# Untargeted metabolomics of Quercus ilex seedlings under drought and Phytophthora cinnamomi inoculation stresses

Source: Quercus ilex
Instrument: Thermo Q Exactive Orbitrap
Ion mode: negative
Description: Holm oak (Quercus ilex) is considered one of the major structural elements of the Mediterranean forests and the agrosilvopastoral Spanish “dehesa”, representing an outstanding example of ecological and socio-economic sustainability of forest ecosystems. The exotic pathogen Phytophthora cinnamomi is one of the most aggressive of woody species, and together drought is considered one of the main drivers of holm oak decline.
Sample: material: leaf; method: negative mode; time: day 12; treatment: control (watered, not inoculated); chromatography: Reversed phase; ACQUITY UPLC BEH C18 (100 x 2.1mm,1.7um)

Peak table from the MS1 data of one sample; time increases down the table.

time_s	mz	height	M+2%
418	857.3228	5.9e5	-
419	637.2114	7.2e5	-
419	561.2546	6.7e5	-
419	216.9282	6.5e5	-
419	545.1298	5.4e5	-
420	443.1319	3.1e6	-
420	329.1390	2.5e6	-
420	551.2706	1.7e6	-
420	615.2072	1.5e6	-
420	437.2024	1.2e6	-
420	619.2592	6.4e5	-
420	603.2436	6.0e5	-
420	515.2124	5.0e5	-
421	521.2596	4.9e6	-
421	549.2158	4.7e6	-
421	537.2334	4.2e6	6
421	112.9821	2.3e6	-
421	535.2024	1.8e6	-
421	623.2336	1.1e6	-
421	461.2390	9.7e5	-
421	489.1975	9.1e5	-
421	439.2908	7.3e5	-
421	507.2778	7.0e5	-
421	533.2006	6.4e5	-
421	939.6413	2.1e6	43
421	1017.6574	2.0e6	23
421	1035.6160	1.1e6	30
421	1001.6418	1.1e6	-
421	574.1829	1.0e6	-
421	333.1088	9.0e5	-
421	1021.6009	7.3e5	-
421	105.5201	6.8e5	-
421	105.5223	6.7e5	-
421	373.1498	6.7e5	-
421	966.6601	6.6e5	-
421	587.2305	5.7e5	-
421	113.5565	5.6e5	-
422	519.2437	3.5e6	-
422	593.1294	2.8e6	-
422	575.1953	1.6e6	-
422	547.1796	1.2e6	-
422	461.2026	1.1e6	-
422	657.2760	4.9e5	-
422	490.2712	4.8e5	-
423	635.1949	4.7e6	7
423	154.9734	3.7e6	-
423	445.2075	3.1e6	-
423	567.1723	2.8e6	-
423	507.1865	2.6e6	-
423	809.3017	1.4e6	-
423	637.3412	1.3e6	-
423	589.1897	1.2e6	-
423	250.9643	9.3e5	-
423	619.1793	9.1e5	-
423	585.2542	8.5e5	-
423	597.2545	8.3e5	-
423	248.9468	7.9e5	-
423	581.2596	6.3e5	-
423	557.1811	6.0e5	-
423	617.2421	5.4e5	-
423	329.0297	5.3e5	-
423	541.1918	5.1e5	-
424	513.1966	3.2e6	-
424	569.3537	3.1e6	-
424	152.9779	1.7e6	-
424	511.2390	1.7e6	-
424	433.2076	1.6e6	-
424	627.1898	1.3e6	-
424	509.2414	1.1e6	-
424	579.2265	7.7e5	-
424	413.2672	5.3e5	-
425	637.2472	2.2e6	-
425	487.2180	1.2e6	-
425	653.1514	9.8e5	-
425	495.2081	9.3e5	-
425	629.2810	7.9e5	-
425	493.2076	5.0e5	-
425	405.2125	4.8e5	-
426	531.1137	3.2e6	-
426	495.1503	1.5e6	-
426	435.2238	9.6e5	-
426	667.2365	7.1e5	-
426	489.2344	5.1e5	-
426	495.2442	4.9e5	-
426	537.1972	4.1e6	4
426	605.1846	4.0e6	-
426	463.2183	3.9e6	-
426	623.1403	3.6e6	-
426	549.1583	3.0e6	-
426	587.1952	2.8e6	-
426	475.2182	1.6e6	-
426	223.1337	1.4e6	-
426	531.2053	1.4e6	-
426	559.1787	9.3e5	-
426	579.1482	8.6e5	-
426	617.2604	7.3e5	-
426	589.1685	7.2e5	-
426	617.1457	7.1e5	-
426	473.2022	6.3e5	-
426	527.1688	5.8e5	-
